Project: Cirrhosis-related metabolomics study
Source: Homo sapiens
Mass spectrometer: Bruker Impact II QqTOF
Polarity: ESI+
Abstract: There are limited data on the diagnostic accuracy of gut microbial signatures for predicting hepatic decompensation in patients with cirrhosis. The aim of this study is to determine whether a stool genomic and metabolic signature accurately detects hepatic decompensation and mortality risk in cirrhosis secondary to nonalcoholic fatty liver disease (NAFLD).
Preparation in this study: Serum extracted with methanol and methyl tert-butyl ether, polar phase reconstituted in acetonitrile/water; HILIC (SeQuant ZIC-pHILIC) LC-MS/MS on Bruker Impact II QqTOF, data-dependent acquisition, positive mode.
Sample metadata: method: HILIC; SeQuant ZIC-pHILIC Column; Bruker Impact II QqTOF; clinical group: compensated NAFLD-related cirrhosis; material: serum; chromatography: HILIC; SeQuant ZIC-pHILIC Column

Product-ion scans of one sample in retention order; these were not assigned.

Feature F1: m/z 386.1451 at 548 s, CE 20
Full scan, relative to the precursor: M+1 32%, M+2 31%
Large: 271.0800 182.0320. Medium: 272.0838 225.0743 208.0475 140.0213 116.0747. Small: 273.0766 254.0531 227.0528 183.0341 152.0736.

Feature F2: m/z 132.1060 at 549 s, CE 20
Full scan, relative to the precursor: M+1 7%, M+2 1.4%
Large: 86.0996. Small: 132.1058 103.0576 87.1028 73.0675.

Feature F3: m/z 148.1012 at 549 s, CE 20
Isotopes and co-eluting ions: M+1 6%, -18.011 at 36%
Large: 74.0267. Medium: 104.0567. Small: 133.0360 103.0578 102.0585 87.0301 79.0569 75.0307.

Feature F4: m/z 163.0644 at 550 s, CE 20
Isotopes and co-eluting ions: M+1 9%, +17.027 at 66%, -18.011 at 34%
Large: 120.0847. Medium: 103.0577. Small: 131.0534 107.0526 93.0731 91.0574 79.0572.

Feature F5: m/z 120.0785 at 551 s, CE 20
Large: 103.0575. Medium: 118.0900 105.0482 95.0531 93.0737 91.0575 77.0413. Small: 104.0604 102.0503 70.0679.

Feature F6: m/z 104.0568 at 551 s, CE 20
Large: 103.0573.

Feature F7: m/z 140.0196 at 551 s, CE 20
Large: 140.0203 96.0479.

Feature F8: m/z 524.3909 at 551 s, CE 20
Large: 184.0782 104.1108. Medium: 522.3647 116.0748. Small: 507.3735 506.3707 341.3128 258.1166 185.0824 105.1141 86.0996.

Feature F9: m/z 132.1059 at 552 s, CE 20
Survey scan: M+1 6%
Large: 86.0996. Small: 87.1028.

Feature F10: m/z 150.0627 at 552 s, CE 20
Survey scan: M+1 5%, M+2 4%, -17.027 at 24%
Large: 104.0565 74.0266. Medium: 133.0362 102.0589 87.0291 74.0631. Small: 150.0629 134.0385 106.0525 105.0606 103.0588 85.0316 84.0475 75.0301.

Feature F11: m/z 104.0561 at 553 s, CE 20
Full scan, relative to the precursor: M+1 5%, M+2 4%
Large: 103.0576.

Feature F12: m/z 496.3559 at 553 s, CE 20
Large: 184.0782 104.1105. Small: 479.3422 478.3372 313.2800 258.1149 185.0820 132.1062 130.0908 125.0032 105.1142 86.0995.

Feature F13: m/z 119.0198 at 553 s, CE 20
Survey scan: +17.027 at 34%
Large: 103.0577 71.0713. Medium: 105.0482 104.0608 95.0522 93.0735 91.0574 77.0412 70.0681. Small: 117.0774 77.0088.

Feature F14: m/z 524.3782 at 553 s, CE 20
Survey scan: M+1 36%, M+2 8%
Large: 524.3795 184.0783 104.1107. Medium: 522.3625. Small: 507.3700 506.3681 341.3121 258.1142 185.0808 116.0747 105.1143 86.0995.

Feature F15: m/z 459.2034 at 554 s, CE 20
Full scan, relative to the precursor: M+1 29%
Large: 132.1066. Medium: 152.0749 86.0997. Small: 459.2039 328.1096 133.1095 130.0910 116.0753.

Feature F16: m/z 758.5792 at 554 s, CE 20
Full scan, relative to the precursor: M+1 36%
Large: 758.5812 184.0782. Small: 185.0830.

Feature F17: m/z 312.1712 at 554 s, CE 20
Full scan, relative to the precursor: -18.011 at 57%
Large: 132.1061 86.0995. Small: 133.1096 130.0901 87.1030.

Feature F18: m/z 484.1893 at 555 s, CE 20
Large: 116.0744. Medium: 482.3676 212.1007 104.1109. Small: 482.3247 184.0788 117.0776 86.1008.

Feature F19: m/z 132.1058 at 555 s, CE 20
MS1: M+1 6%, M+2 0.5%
Large: 86.0997. Small: 132.1062 87.1029.

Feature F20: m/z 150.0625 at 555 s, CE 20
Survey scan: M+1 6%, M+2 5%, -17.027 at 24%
Large: 133.0356 104.0563. Medium: 102.0586 87.0297 74.0266. Small: 150.0622 135.0322 134.0401 106.0522 105.0595 85.0310 84.0469 74.0633.

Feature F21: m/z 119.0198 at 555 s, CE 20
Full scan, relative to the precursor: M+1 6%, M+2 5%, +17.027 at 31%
Large: 103.0576. Medium: 117.0783 105.0481 91.0571 77.0401 77.0079 74.9926 73.0307 71.0713 70.0679.

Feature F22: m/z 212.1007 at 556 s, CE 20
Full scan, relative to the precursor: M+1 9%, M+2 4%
Large: 212.1003. Medium: 123.0150 90.0946 72.0838. Small: 168.0736 88.0788 86.0995.

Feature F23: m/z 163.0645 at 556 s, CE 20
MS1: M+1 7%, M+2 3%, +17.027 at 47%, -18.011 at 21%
Large: 120.0846. Medium: 103.0578. Small: 131.0537 107.0529 93.0736 91.0572 85.0310 79.0574.

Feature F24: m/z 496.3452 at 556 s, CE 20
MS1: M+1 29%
Large: 496.3477 184.0780 104.1105. Small: 479.3380 478.3375 313.2799 258.1154 185.0813 132.1064 130.0906 105.1136 86.0996.

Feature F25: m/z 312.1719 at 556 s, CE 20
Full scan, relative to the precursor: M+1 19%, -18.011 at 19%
Large: 132.1062 86.0996. Small: 133.1095 130.0905 87.1031.

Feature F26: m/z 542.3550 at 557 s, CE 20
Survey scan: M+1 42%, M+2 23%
Large: 132.1059. Medium: 86.0998. Small: 542.3503 393.2440 271.0789 133.1103 130.0909.

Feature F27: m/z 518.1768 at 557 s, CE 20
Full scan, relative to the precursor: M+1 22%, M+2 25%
Large: 150.0628. Medium: 184.0780 148.1018 104.1104. Small: 518.1797 189.1281 152.0579 151.0653 133.0367 132.1054 104.0563.

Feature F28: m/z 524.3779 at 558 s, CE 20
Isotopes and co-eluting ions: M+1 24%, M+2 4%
Large: 524.3791 184.0783 104.1105. Medium: 522.3627. Small: 507.3718 506.3675 258.1150 185.0824 132.1063 116.0736 105.1137 86.0996.

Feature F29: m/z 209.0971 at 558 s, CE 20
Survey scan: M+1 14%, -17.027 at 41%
Large: 146.0639 136.0804 123.0154 118.0691 94.0684 90.0948 72.0837. Medium: 192.0699 174.0600 168.0733 132.0478 120.0487 88.0786 74.0262.

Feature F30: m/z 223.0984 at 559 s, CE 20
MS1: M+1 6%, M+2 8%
Large: 97.0320.

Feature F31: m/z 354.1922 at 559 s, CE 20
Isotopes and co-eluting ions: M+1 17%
Large: 223.0978. Medium: 144.0696 132.1061 130.0907 103.0536 86.0991 85.0320. Small: 225.0959 224.1006 205.0879 180.0921 162.0805 127.0417 97.0323.

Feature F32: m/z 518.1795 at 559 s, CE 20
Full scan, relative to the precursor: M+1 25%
Large: 150.0627. Medium: 189.1283 184.0773 104.1103. Small: 148.1014 133.0351 104.0549.

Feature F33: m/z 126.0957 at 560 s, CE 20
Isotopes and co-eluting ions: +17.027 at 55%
Large: 84.0837.

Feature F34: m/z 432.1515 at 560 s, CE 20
Large: 432.1489 209.0971 184.0575. Medium: 282.1068 256.1167 212.0999 192.0711 186.0741 186.0540 168.0616 159.0334 132.1061 113.0270 85.0311.

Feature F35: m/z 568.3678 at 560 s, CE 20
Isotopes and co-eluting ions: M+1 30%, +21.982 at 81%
Large: 132.1058. Medium: 86.0993. Small: 568.3649 566.3552 133.1097.

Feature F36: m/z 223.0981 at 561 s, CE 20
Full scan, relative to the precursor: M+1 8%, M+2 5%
Large: 144.0696 97.0322 85.0314. Medium: 162.0821 103.0542 98.0639 84.0476.

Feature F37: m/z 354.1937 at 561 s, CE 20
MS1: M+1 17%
Large: 223.0973. Medium: 144.0699 132.1062 130.0903 103.0539 86.0993 85.0313. Small: 224.1009 205.0869 162.0814 127.0535 127.0442 126.0595 97.0320.

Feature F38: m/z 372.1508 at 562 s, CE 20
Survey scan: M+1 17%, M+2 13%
Large: 150.0627. Medium: 223.0970 144.0698 133.0358 132.1070 104.0564. Small: 224.0986 103.0541 85.0321.

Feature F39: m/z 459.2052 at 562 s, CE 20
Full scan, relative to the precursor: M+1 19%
Large: 132.1058. Medium: 152.0754 86.0996. Small: 457.3396 328.1080 189.1277 133.1082.

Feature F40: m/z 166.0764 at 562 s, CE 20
Large: 120.0849. Medium: 103.0577. Small: 166.0779 131.0538 121.0880 107.0531 104.0607 93.0729 91.0570 79.0571.

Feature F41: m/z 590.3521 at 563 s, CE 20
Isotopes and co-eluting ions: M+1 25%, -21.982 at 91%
Large: 132.1055. Medium: 590.3531 86.0996. Small: 133.1093.

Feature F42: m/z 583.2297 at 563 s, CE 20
Large: 407.2036 150.0619.

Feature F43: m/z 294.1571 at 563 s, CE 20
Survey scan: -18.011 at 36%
Large: 276.1496 132.1065 116.0750 86.0997. Medium: 277.1559 258.1385 230.1432 166.0896 129.0586 120.0837.

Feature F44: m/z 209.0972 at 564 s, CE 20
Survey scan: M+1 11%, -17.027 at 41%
Large: 146.0642 120.0482 94.0681. Medium: 192.0698 174.0599 150.0598 136.0795 132.0482 123.0150 118.0693 99.0106 90.0948 74.0266 72.0835.

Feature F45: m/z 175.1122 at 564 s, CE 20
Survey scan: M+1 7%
Large: 70.0681. Medium: 132.1071 118.0902 116.0742 112.0797 86.0994.

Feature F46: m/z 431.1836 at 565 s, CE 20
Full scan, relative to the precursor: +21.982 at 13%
Large: 209.0973. Medium: 212.0998 210.1003 192.0709 184.0577 168.0618 136.0797 94.0686. Small: 223.0992 163.0911 159.0324 132.1055 113.0278 85.0317.

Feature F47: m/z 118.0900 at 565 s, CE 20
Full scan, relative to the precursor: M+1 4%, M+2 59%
Large: 72.0836. Medium: 118.0900 70.0681. Small: 116.0761 73.0871 71.0713.

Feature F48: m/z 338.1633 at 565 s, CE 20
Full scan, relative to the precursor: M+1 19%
Large: 116.0746. Medium: 132.1055. Small: 223.0982 117.0790 86.1003 70.0682.

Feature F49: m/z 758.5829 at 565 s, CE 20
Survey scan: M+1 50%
Large: 758.5776 184.0780. Small: 185.0817.

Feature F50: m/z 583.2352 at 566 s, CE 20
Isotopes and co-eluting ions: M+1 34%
Large: 583.2374. Medium: 407.2015. Small: 408.2065 285.1314 175.1107 150.0620.

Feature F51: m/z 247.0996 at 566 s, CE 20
Large: 247.0974 132.1059 118.0903 86.0996 72.0838. Medium: 157.0654 116.0747 114.0705 111.0583 97.0317 90.0582 85.0320 70.0680. Small: 84.0834.

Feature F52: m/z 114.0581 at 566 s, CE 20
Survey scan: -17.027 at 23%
Large: 70.0679. Small: 72.0838 68.0520.

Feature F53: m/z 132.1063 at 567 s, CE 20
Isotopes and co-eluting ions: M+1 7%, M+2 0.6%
Large: 86.0995. Medium: 69.0726. Small: 87.1028.

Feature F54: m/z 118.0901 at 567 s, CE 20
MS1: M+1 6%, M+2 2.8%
Large: 72.0836. Small: 118.0909 73.0871 70.0678.

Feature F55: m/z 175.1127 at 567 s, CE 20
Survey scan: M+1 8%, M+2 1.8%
Large: 112.0795 70.0679. Medium: 116.0742. Small: 175.1123 132.1059 129.1065 118.0893 113.0837 86.0998 84.0842 72.0834 71.0717.

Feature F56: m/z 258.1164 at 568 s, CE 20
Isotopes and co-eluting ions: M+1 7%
Large: 104.1104. Medium: 258.1149 184.0783 125.0035 86.0996. Small: 105.1138 98.9875.

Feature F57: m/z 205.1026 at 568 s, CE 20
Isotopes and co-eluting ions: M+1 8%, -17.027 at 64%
Large: 188.0756 146.0643 118.0689. Medium: 189.0793 159.0962 147.0678 144.0844 143.0771 142.0691 132.0846 130.0692. Small: 170.0647 119.0726 115.0582.

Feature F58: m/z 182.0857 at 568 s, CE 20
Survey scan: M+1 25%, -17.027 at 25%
Large: 136.0796 123.0480 91.0575. Medium: 165.0594 147.0484 137.0833 119.0530 95.0525. Small: 166.0616 124.0517 118.0688 107.0526 92.0610 85.0310.

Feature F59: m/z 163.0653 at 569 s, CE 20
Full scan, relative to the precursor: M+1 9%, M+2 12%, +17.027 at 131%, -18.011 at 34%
Large: 123.0478 120.0846 95.0521. Medium: 149.0513 147.0475 119.0530 105.0485 103.0576 91.0571.

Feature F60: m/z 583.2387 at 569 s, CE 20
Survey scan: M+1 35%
Large: 583.2364. Medium: 568.2540 407.2032 299.1444. Small: 569.2563 408.2069 285.1290.

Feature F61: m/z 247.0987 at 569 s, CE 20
Large: 132.1062 118.0901 86.0995 72.0835. Medium: 114.0698. Small: 247.0992 133.1096 119.0930 116.0732 90.0583 87.1037 69.0730.

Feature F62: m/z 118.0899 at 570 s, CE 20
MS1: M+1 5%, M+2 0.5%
Large: 72.0835. Small: 73.0870.

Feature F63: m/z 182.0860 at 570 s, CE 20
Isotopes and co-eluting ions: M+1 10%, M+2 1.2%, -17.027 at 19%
Large: 136.0800 123.0481 91.0574. Medium: 165.0593 147.0485 119.0530 95.0525. Small: 166.0635 137.0836 124.0516 121.0679 120.0570 107.0525 92.0606.

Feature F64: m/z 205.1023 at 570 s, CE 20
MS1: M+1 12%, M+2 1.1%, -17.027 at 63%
Large: 188.0755 146.0641 118.0690. Medium: 189.0787 170.0646 159.0964 144.0850 143.0767 142.0696 132.0845 130.0690. Small: 147.0677 115.0580 85.0315.

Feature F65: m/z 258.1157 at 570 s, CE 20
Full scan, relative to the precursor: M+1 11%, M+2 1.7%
Large: 104.1105. Medium: 258.1158 184.0781 125.0037 86.0996. Small: 105.1141 98.9880.

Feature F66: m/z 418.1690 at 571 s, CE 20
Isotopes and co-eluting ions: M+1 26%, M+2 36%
Large: 418.1699 168.0620. Medium: 362.1072 186.0726 170.0589. Small: 364.1046 363.1101 344.0959 326.0850 242.1364 212.1001 188.0702 169.0657 113.0265.

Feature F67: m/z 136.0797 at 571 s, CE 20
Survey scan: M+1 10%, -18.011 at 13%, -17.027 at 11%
Large: 91.0575. Medium: 136.0803 119.0530 107.0526 65.0413. Small: 118.0688 109.0688 92.0608.

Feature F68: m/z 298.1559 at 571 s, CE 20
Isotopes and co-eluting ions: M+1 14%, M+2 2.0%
Large: 118.0900 72.0836. Small: 119.0935 73.0872.

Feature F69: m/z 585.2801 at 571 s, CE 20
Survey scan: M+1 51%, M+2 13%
Large: 585.2786. Medium: 583.2376 568.2509 299.1438 285.1295. Small: 583.5492 569.2555 408.2068 407.2031 300.1472 287.1450 286.1339.

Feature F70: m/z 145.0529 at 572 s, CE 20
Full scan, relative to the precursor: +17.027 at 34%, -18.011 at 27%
Large: 121.9702 118.0690 91.0575. Medium: 143.0780 131.9662 123.9684 119.0532 117.0615 115.0575 97.0798 87.0475 85.0312 65.0409 64.9302.

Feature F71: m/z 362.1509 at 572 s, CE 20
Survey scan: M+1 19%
Large: 182.0859. Medium: 183.0892 165.0592 136.0798. Small: 360.3814 166.0627 147.0482 137.0833 123.0480 119.0534.

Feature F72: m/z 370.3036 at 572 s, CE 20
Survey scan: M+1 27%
Large: 370.3020 256.0206 85.0316. Medium: 368.4323 368.2861 258.1142 258.0177 112.0543. Small: 368.3959 260.0156 259.0205 257.0234 114.0699 104.1104.

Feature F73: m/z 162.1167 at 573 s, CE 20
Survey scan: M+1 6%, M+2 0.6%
Large: 162.1171. Medium: 103.0422 102.0947 85.0314. Small: 160.1376 123.0481 104.0462 101.0633 95.0527 86.0351.

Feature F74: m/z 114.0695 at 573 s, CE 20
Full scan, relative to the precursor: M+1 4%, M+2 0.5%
Large: 114.0698. Medium: 86.0744. Small: 72.0836 72.0469 70.0681.

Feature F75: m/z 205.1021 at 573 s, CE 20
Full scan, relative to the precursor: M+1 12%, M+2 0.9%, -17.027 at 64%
Large: 85.0315. Medium: 188.0756 146.0645 144.0849 118.0690. Small: 189.0788 170.0649 159.0961 145.0540 143.0769 142.0694 132.0848 130.0694 86.0351.

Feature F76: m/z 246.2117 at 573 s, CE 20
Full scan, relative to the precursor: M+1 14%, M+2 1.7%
Large: 246.2115. Medium: 228.2005 106.0897 88.0790 81.0728 70.0679. Small: 229.2042 184.1754 124.0909 102.0947 95.0892 85.0316 79.0571 67.0570.

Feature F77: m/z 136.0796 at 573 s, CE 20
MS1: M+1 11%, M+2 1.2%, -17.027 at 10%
Large: 91.0574. Medium: 136.0798 119.0530 107.0523. Small: 118.0686 105.0490 92.0604 65.0411.

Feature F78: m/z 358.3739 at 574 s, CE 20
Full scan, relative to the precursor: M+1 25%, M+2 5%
Large: 358.3746. Medium: 182.0862. Small: 341.3648 340.3637 286.3161 246.2119 165.0597 136.0804 124.0910 123.0475 106.0899 88.0790 85.0314 70.0680.

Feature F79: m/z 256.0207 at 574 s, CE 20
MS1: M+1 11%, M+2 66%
Large: 256.0201. Medium: 104.1104. Small: 220.0430 212.9849 210.9872 186.9870 184.0777 171.9765 166.0335 165.0254 158.9800 125.0036 105.1140 86.0997.

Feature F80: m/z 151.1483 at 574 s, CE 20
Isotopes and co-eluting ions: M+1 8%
Large: 76.0785. Small: 77.0821.

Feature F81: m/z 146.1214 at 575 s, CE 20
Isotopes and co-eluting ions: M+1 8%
Large: 146.1219 87.0470. Medium: 118.0688 91.0567 85.0313 69.0366. Small: 144.1782 144.1049 144.0856 121.9703 119.0529 97.0323.

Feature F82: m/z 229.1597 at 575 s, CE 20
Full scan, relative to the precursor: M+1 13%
Large: 114.0699. Small: 229.1603 142.0910 115.0729 86.0744 70.0678.

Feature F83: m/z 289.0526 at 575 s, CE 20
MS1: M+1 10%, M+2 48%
Large: 289.0535 274.2426 194.0030 88.0790 85.0314. Medium: 270.2490 228.2009 203.9986 196.0028 106.0895 102.0951 87.0476 76.0792 70.0679.

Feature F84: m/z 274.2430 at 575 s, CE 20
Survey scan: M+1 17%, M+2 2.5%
Large: 274.2436. Medium: 256.2324 162.1170 106.0897 100.1151 88.0788. Small: 272.2292 257.2355 163.1203 102.0949 95.0887 81.0727 70.0680 69.0725.

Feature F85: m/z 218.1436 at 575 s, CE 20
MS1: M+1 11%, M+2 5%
Large: 143.1221 85.0316. Medium: 218.1446 202.1852 194.0030 162.1181 103.1338 102.1313 84.0836.

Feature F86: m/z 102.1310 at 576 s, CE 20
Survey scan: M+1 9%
Large: 102.1313. Small: 74.0993 72.0827.

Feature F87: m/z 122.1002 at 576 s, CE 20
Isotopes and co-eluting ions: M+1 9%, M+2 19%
Large: 122.1002. Medium: 79.0572. Small: 120.0860 107.0761 106.0699 105.0480 95.0513 83.0643 81.0730 65.0412.

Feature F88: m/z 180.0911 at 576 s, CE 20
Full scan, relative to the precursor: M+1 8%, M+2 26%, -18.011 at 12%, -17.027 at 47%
Large: 136.0797 119.0528 91.0574 85.0314. Medium: 178.1271 165.0598 145.0538 144.0701 127.0427 123.0477 97.0320 95.0528 92.0611 69.0360.

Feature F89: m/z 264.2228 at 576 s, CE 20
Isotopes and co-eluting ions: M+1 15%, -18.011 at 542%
Large: 264.2223 246.2119 132.0808. Medium: 247.2147 228.2012 106.0897 90.0580 88.0787 81.0725. Small: 229.2033 133.0835 102.0953 70.0678 67.0570.

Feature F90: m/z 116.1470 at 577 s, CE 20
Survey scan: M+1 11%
Large: 72.0837. Medium: 116.1468 74.0993 70.0674. Small: 114.0696.

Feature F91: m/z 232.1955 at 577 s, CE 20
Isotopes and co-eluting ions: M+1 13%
Large: 232.1962. Medium: 214.1838 132.0806 100.0798 88.0788 85.0310 70.0685 67.0567.
